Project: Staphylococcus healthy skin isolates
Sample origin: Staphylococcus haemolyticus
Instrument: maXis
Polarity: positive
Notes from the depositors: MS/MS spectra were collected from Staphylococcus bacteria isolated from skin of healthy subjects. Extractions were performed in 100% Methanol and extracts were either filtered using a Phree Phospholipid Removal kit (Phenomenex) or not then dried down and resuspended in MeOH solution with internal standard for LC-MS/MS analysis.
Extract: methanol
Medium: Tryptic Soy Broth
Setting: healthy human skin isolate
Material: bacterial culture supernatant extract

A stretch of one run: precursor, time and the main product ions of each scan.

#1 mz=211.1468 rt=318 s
86.1003 (6) / 98.0627 (4) / 105.0334 (3) / 129.9693 (2) / 134.1004 (3) / 138.1793 (1) / 145.9151 (2) / 149.0595 (2)
165.1639 (3) / 167.1135 (3) / 177.1647 (2) / 183.1428 (2) / 183.1762 (11) / 183.8862 (1) / 184.1548 (3) / 192.1481 (3)
211.1461 (100)

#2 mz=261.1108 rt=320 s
136.0736 (60) / 186.1099 (76) / 202.1193 (42) / 221.9674 (76) / 229.0393 (30) / 242.0055 (40) / 243.1701 (55) / 243.1992 (100)
256.0583 (38)

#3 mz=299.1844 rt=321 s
89.0589 (82) / 139.0686 (82) / 173.1301 (70) / 182.1255 (70) / 217.1966 (56) / 222.2399 (60) / 239.2068 (59) / 239.2212 (57)
244.1382 (100) / 253.1525 (59) / 257.2121 (68) / 261.2288 (59) / 264.1929 (61) / 277.1062 (54) / 282.2722 (57) / 283.2750 (63)

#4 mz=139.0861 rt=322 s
98.0628 (12) / 109.0740 (9) / 121.0734 (10) / 139.0900 (100)

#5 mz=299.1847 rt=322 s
130.0506 (13) / 183.0721 (13) / 185.1202 (10) / 229.0057 (12) / 239.0937 (7) / 239.2015 (17) / 239.2295 (11) / 257.0642 (9)
257.2343 (11) / 257.2569 (7) / 258.2677 (11) / 274.0518 (9) / 274.8960 (8) / 279.2433 (15) / 297.2387 (26) / 299.1841 (100)

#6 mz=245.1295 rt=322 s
98.0608 (73) / 124.0951 (100) / 170.1001 (69) / 198.1316 (81) / 217.1324 (57) / 227.1132 (73) / 227.1748 (84)

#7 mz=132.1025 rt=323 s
132.0544 (10) / 132.1069 (100) / 132.1348 (3)

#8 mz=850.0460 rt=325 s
165.9369 (7) / 217.9488 (11) / 221.9327 (7) / 236.9526 (8) / 245.9490 (14) / 253.0047 (11) / 256.9612 (8) / 262.8989 (8)
319.9392 (15) / 350.9682 (12) / 359.9537 (9) / 390.8159 (8) / 411.9469 (7) / 414.2814 (7) / 429.9756 (14) / 431.9096 (9)
431.9515 (10) / 469.8435 (10) / 471.9750 (10) / 500.9933 (10) / 529.9492 (8) / 543.9607 (14) / 563.9697 (15) / 565.3301 (9)
569.7823 (7) / 638.1463 (8) / 643.8969 (7) / 787.9900 (7) / 791.0009 (10) / 807.8220 (8) / 807.9990 (100) / 808.1453 (7)
809.0021 (33) / 813.0177 (9) / 848.0766 (9) / 850.0538 (55)

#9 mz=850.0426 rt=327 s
213.0454 (17) / 229.9071 (21) / 230.1169 (23) / 246.9141 (11) / 246.9334 (10) / 320.9114 (12) / 329.9661 (17) / 332.9603 (10)
337.0547 (17) / 342.8738 (10) / 359.9225 (18) / 363.9997 (17) / 378.1956 (13) / 396.1355 (15) / 411.9647 (17) / 437.1990 (10)
475.4380 (10) / 499.2832 (10) / 561.9739 (11) / 563.9753 (12) / 596.7100 (11) / 607.3434 (11) / 632.3374 (12) / 635.9058 (11)
637.0784 (15) / 640.9761 (14) / 675.9723 (13) / 763.2084 (12) / 807.8472 (16) / 807.9360 (15) / 808.0082 (100) / 808.9935 (44)
809.6136 (11) / 827.9443 (17) / 847.0341 (11) / 850.0510 (62)

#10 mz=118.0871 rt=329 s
118.0642 (12) / 118.0888 (100)

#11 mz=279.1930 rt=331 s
155.1427 (79) / 177.0748 (87) / 202.0108 (81) / 242.2239 (40) / 263.1863 (77) / 263.2373 (100)

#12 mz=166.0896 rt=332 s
102.9681 (43) / 120.0757 (97) / 120.9850 (44) / 124.0922 (46) / 125.9844 (43) / 139.1286 (44) / 144.0010 (100) / 156.9535 (41)

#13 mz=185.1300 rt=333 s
147.0292 (32) / 162.0099 (27) / 167.1333 (24) / 185.1315 (100)

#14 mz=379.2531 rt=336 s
123.0534 (45) / 151.0406 (68) / 169.0591 (100) / 171.1159 (53) / 209.1075 (57) / 228.1082 (32) / 230.1167 (40) / 259.1706 (42)
268.1600 (21) / 287.1255 (39) / 296.2032 (19) / 318.1772 (35) / 334.0949 (36) / 362.2231 (22)

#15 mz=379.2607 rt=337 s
86.0934 (66) / 124.1512 (22) / 169.0494 (81) / 236.0940 (68) / 245.1067 (51) / 264.0127 (74) / 299.1068 (76) / 307.2608 (68)
319.1136 (34) / 331.1372 (93) / 331.1859 (94) / 331.2512 (100) / 343.2408 (56) / 354.1520 (35) / 355.0829 (53) / 374.1756 (76)

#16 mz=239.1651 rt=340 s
148.0620 (12) / 239.1652 (100)

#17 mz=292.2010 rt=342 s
161.0954 (28) / 203.1038 (15) / 204.1038 (13) / 211.1051 (17) / 233.1478 (43) / 234.1459 (11) / 235.1136 (16) / 249.1519 (11)
249.1845 (100) / 249.2525 (6) / 250.1847 (19) / 251.0432 (10) / 259.1662 (11) / 272.9753 (16) / 286.9059 (18)

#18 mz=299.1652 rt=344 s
169.1234 (2) / 169.1610 (1) / 221.2249 (3) / 240.2421 (5) / 243.1081 (5) / 247.1263 (4) / 257.0277 (4) / 257.2522 (11)
282.2826 (3) / 296.0643 (3) / 299.1629 (100)

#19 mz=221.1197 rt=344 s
111.0482 (13) / 125.0626 (11) / 137.0708 (7) / 175.0981 (11) / 193.1108 (8) / 203.1106 (4) / 221.1159 (100)

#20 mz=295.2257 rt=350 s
107.0449 (19) / 149.1301 (20) / 197.1314 (17) / 221.1163 (20) / 271.0804 (14) / 275.1100 (11) / 279.2398 (13) / 295.2224 (100)

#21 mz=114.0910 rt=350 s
114.0950 (100)

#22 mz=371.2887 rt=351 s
101.0663 (54) / 129.0431 (54) / 129.0705 (100) / 147.0786 (48) / 158.0159 (62) / 219.1991 (43) / 242.2404 (31) / 323.0846 (41)
353.1873 (15) / 353.2739 (99) / 354.2636 (34) / 369.1747 (49)

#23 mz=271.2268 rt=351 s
121.1052 (12) / 135.1150 (8) / 152.1385 (11) / 191.0195 (14) / 201.1024 (9) / 211.1481 (7) / 271.2309 (100)

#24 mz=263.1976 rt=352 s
78.8799 (62) / 137.0750 (100) / 222.0490 (81) / 236.9045 (72) / 244.8918 (91) / 245.0779 (62)

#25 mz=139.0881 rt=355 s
121.0774 (17) / 121.3061 (3) / 139.0872 (100)

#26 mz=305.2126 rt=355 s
91.0562 (100) / 191.0581 (22) / 212.2062 (43) / 212.2512 (59)

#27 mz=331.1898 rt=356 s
145.0973 (12) / 158.0204 (10) / 271.1859 (8) / 271.2296 (9) / 277.2266 (20) / 289.1510 (12) / 293.1558 (12) / 294.2573 (8)
307.0318 (12) / 311.1721 (8) / 313.1452 (9) / 331.1931 (100)

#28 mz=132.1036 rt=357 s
86.0073 (12) / 86.0853 (11) / 89.9996 (4) / 116.0638 (12) / 132.1027 (100)

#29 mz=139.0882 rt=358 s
109.0773 (13) / 120.0432 (9) / 121.0733 (8) / 139.0871 (100)

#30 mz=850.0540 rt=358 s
131.0748 (8) / 175.9868 (15) / 182.9546 (7) / 203.0363 (12) / 219.1101 (11) / 236.9558 (8) / 245.9351 (10) / 304.0390 (7)
322.9673 (12) / 328.9718 (9) / 351.9759 (8) / 352.9854 (11) / 359.9535 (13) / 365.9030 (8) / 373.1514 (10) / 388.9678 (10)
397.9546 (9) / 421.3036 (8) / 431.9766 (12) / 451.9607 (10) / 456.9043 (7) / 478.2387 (10) / 487.3958 (10) / 523.9631 (7)
543.9501 (10) / 563.9752 (8) / 577.2671 (8) / 583.9592 (10) / 676.0132 (9) / 725.3522 (10) / 728.9268 (8) / 756.0614 (12)
807.9077 (8) / 808.0089 (100) / 809.0452 (12) / 850.0552 (34)

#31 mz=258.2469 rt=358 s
82.9477 (68) / 164.8777 (81) / 195.1349 (100) / 215.2042 (79) / 219.1183 (55) / 225.1872 (60) / 230.2536 (86) / 247.0466 (92)

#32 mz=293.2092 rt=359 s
182.1701 (10) / 203.1102 (11) / 233.1277 (8) / 247.8651 (8) / 270.0297 (6) / 277.1557 (14) / 277.1933 (8) / 289.0765 (12)
291.1732 (9) / 293.2069 (100)

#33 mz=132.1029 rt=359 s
86.0821 (13) / 86.0933 (15) / 90.9050 (20) / 121.9688 (13) / 132.1040 (100)

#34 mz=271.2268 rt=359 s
97.0994 (44) / 99.0666 (51) / 142.9538 (33) / 207.1913 (26) / 211.1558 (33) / 225.8406 (8) / 235.2100 (100) / 253.0829 (26)

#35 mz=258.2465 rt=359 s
85.0970 (13) / 111.0398 (14) / 132.1044 (18) / 155.0751 (16) / 198.1302 (18) / 213.9827 (14) / 222.8629 (20) / 230.2469 (10)
234.0706 (23) / 239.2036 (30) / 240.2010 (20) / 240.2364 (30) / 253.9401 (12) / 258.2454 (100)

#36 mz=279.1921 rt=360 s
95.0896 (16) / 107.0743 (23) / 138.0711 (18) / 142.9505 (15) / 193.1265 (13) / 197.1059 (15) / 221.1081 (12) / 233.1305 (15)
279.1889 (100)

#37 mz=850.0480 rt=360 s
136.0752 (5) / 215.1446 (8) / 227.9291 (7) / 230.1152 (9) / 236.9454 (5) / 245.9484 (6) / 246.9312 (6) / 287.0779 (7)
287.9605 (5) / 319.9304 (5) / 327.9446 (4) / 328.9627 (6) / 430.1429 (4) / 431.9724 (6) / 470.1793 (4) / 471.9633 (12)
523.9311 (7) / 541.9672 (5) / 543.9278 (8) / 543.9659 (8) / 593.9727 (5) / 594.0330 (6) / 655.9731 (9) / 669.3786 (5)
675.9843 (9) / 675.9950 (12) / 772.9948 (9) / 784.0209 (5) / 807.4867 (4) / 807.8063 (5) / 807.9035 (12) / 807.9947 (100)
808.9844 (15) / 811.0717 (4) / 848.3923 (4) / 850.0496 (17)

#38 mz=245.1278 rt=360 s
100.8885 (3) / 131.0562 (17) / 173.0941 (14) / 226.1866 (16) / 227.1285 (12) / 245.1285 (100)

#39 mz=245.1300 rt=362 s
113.0993 (83) / 124.0892 (73) / 217.1368 (100) / 223.0016 (53)

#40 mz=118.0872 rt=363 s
98.1931 (6) / 118.0864 (100)
